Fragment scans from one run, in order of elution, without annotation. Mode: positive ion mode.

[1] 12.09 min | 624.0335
125.9894:13 269.9372:14 287.9487:12 289.9407:17 331.9544:22 393.9679:35 413.9740:26 415.9722:15 455.9848:28 457.9853:20
475.9937:52 477.9886:68 540.0052:141 541.0056:31 558.0167:59 559.0178:12 622.0287:999 624.0356:28

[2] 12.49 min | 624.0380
125.9913:22 290.9254:18 291.9419:21 311.9474:14 331.9548:14 351.9612:15 353.9513:14 393.9702:45 413.9786:21 415.9675:15
455.9898:37 475.9930:42 477.9887:37 540.0041:167 541.0091:26 558.0165:51 622.0300:999 624.0338:28

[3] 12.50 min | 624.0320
248.9739:11 287.9481:13 331.9521:24 353.9503:13 373.9601:11 393.9701:38 413.9771:13 415.9746:17 416.9662:12 455.9830:19
457.9819:11 475.9913:40 477.9888:51 540.0103:126 541.0143:20 558.0134:43 622.0286:999 624.0356:24

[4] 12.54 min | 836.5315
144.9772:130 146.0047:153 146.9827:123 184.0724:999 187.1450:125 339.2195:139 564.2136:128 575.5241:146 576.5144:198 577.5242:389
578.5255:214 651.5274:266 652.5392:251 653.5535:189 654.5602:152 655.5615:178 833.6153:127 834.5821:130

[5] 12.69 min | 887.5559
123.1135:227 125.0564:94 131.0839:137 184.0732:350 203.1798:120 214.1250:91 226.8549:98 247.2019:91 259.2467:91 283.0177:796
341.3037:535 342.3111:116 363.2957:135 627.5345:999 628.5406:316 629.5413:435 630.5600:146 885.5276:167

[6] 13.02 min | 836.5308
183.1156:102 184.0735:999 186.0747:152 207.9970:237 234.1580:99 305.9757:106 341.3065:116 481.2237:105 577.5072:176 651.5285:308
652.5334:144 653.5567:129 654.6050:144 655.5588:158 740.6319:109 748.4983:110 776.5776:107 833.5857:148

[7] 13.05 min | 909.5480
104.1027:95 184.0741:323 267.2664:82 283.0174:999 284.0168:120 286.9867:111 305.9746:103 307.9668:84 540.2411:92 575.5017:80
622.5866:84 629.5183:105 649.5186:84 649.5256:160 667.5337:95 804.3978:88 907.5154:99 909.5538:280

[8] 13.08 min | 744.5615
91.0578:41 111.1151:36 184.0711:999 185.0756:56 186.0741:36 243.1756:40 265.2606:55 339.2925:51 341.3024:47 428.2343:36
600.4988:83 601.5178:150 602.5157:44 603.5334:210 604.5405:67 605.5435:179 606.5469:62 742.9680:37

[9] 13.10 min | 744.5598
123.1195:68 184.0722:999 185.0737:76 265.2561:46 267.2761:43 308.2937:45 326.8026:43 339.2671:50 359.2513:71 503.3275:43
600.5032:79 601.5203:86 602.5245:74 603.5338:148 604.5378:56 605.5406:135 606.5516:116 744.5635:47

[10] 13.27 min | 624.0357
268.9858:20 309.9491:15 329.9485:13 331.9510:17 349.9613:13 393.9704:39 413.9774:25 415.9734:29 455.9852:17 475.9912:14
477.9915:57 540.0046:111 541.0132:29 558.0174:30 559.0200:12 622.0286:999 622.1213:13 624.0269:18

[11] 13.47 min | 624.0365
274.9319:13 289.9449:13 331.9493:24 349.9666:11 351.9580:17 393.9673:37 413.9771:26 415.9738:22 455.9882:17 457.9818:23
475.9926:38 477.9916:48 478.9721:14 540.0053:114 541.0043:18 558.0099:29 622.0290:999 624.0341:29

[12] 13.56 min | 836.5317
131.0854:96 147.1178:98 184.0722:999 201.1666:113 207.9987:217 341.3077:154 575.5003:226 576.4873:107 576.5334:105 578.5266:98
605.5916:92 649.5156:90 651.5328:643 652.5305:310 653.5391:96 747.4816:131 775.5408:102 834.5911:175

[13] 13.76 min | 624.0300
290.9323:17 331.9550:20 349.9672:17 351.9628:15 373.9578:14 393.9679:20 395.9700:21 413.9837:17 415.9693:32 455.9881:18
475.9886:22 477.9920:59 540.0059:166 541.0076:19 558.0124:55 559.0150:16 622.0289:999 624.0304:32

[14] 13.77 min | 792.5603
107.0824:211 121.0987:179 184.0729:565 185.0812:500 285.8111:155 341.3020:178 352.2839:179 354.2892:149 355.2958:144 603.5276:144
605.5483:999 606.5496:485 607.5225:145 650.5154:185 651.5287:236 652.5349:232 653.5454:179 790.5247:157

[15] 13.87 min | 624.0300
125.9921:18 274.9334:16 289.9437:17 331.9522:32 351.9588:20 353.9593:19 391.9754:14 393.9706:40 413.9776:27 455.9866:28
457.9858:16 475.9916:42 477.9892:57 540.0062:173 541.0112:14 558.0154:54 622.0287:999 624.0339:39

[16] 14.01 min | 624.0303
248.9120:16 269.9392:21 290.9248:15 331.9549:21 351.9552:19 393.9682:35 413.9733:32 415.9737:19 455.9879:19 457.9857:17
475.9934:36 477.0024:14 477.9883:55 540.0052:114 541.0131:24 558.0129:44 622.0291:999 624.0326:51

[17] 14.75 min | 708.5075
148.9556:91 439.2008:180 473.8604:83 495.2697:839 496.2736:205 497.2709:117 551.3260:999 552.3348:468 553.3386:254 607.3881:807
608.3871:253 608.4648:107 609.3936:125 663.4528:782 664.4432:334 665.4534:250 705.4398:97 706.4789:83

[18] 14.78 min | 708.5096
236.9254:76 295.0053:90 306.8920:92 308.9875:72 439.1878:228 441.0259:85 495.2648:593 496.2643:338 551.3325:966 551.3889:114
552.3275:323 607.3901:759 607.4739:77 608.3964:357 609.3898:124 663.2604:110 663.4475:999 664.4567:300

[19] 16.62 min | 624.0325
289.9432:19 331.9538:20 351.9617:13 391.9771:11 393.9696:24 413.9789:15 415.9731:22 455.9864:28 457.9787:13 475.9904:25
477.9888:44 540.0048:107 541.0071:13 558.0165:48 622.0292:999 624.0317:32

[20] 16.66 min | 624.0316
269.9373:18 289.9413:20 331.9527:18 349.9628:12 351.9575:18 393.9713:42 413.9762:12 415.9727:15 455.9880:37 475.9929:42
477.9892:72 478.9894:12 540.0056:149 541.0087:24 558.0196:48 559.0159:13 622.0292:999 624.0330:29

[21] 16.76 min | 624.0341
289.9426:14 331.9530:17 351.9595:11 393.9698:29 413.9776:23 415.9719:28 455.9902:27 457.9843:11 475.9921:20 477.9899:65
540.0059:126 541.0078:20 558.0150:47 622.0289:999 624.0323:21

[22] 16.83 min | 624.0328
289.9414:12 331.9516:21 351.9594:16 373.9615:11 393.9680:34 395.9656:11 413.9758:22 415.9716:21 455.9848:31 457.9772:12
475.9936:33 477.9864:50 478.9845:13 540.0056:119 541.0089:18 558.0172:49 622.0291:999 624.0310:40

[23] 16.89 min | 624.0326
269.9354:11 289.9398:11 331.9532:13 393.9694:34 413.9770:19 455.9863:21 475.9925:32 477.9886:50 540.0053:113 541.0095:19
558.0161:37 622.0289:999 624.0309:30

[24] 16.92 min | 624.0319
269.9353:15 289.9426:13 331.9529:13 351.9591:11 391.9783:11 393.9678:35 413.9746:13 415.9691:26 455.9861:27 475.9908:43
477.9883:54 540.0040:130 541.0053:16 558.0151:41 622.0278:999 624.0331:29

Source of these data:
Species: Homo sapiens
Acquired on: maXis
Material: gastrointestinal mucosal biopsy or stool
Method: aqueous extract, maXis
Project: Human dataset
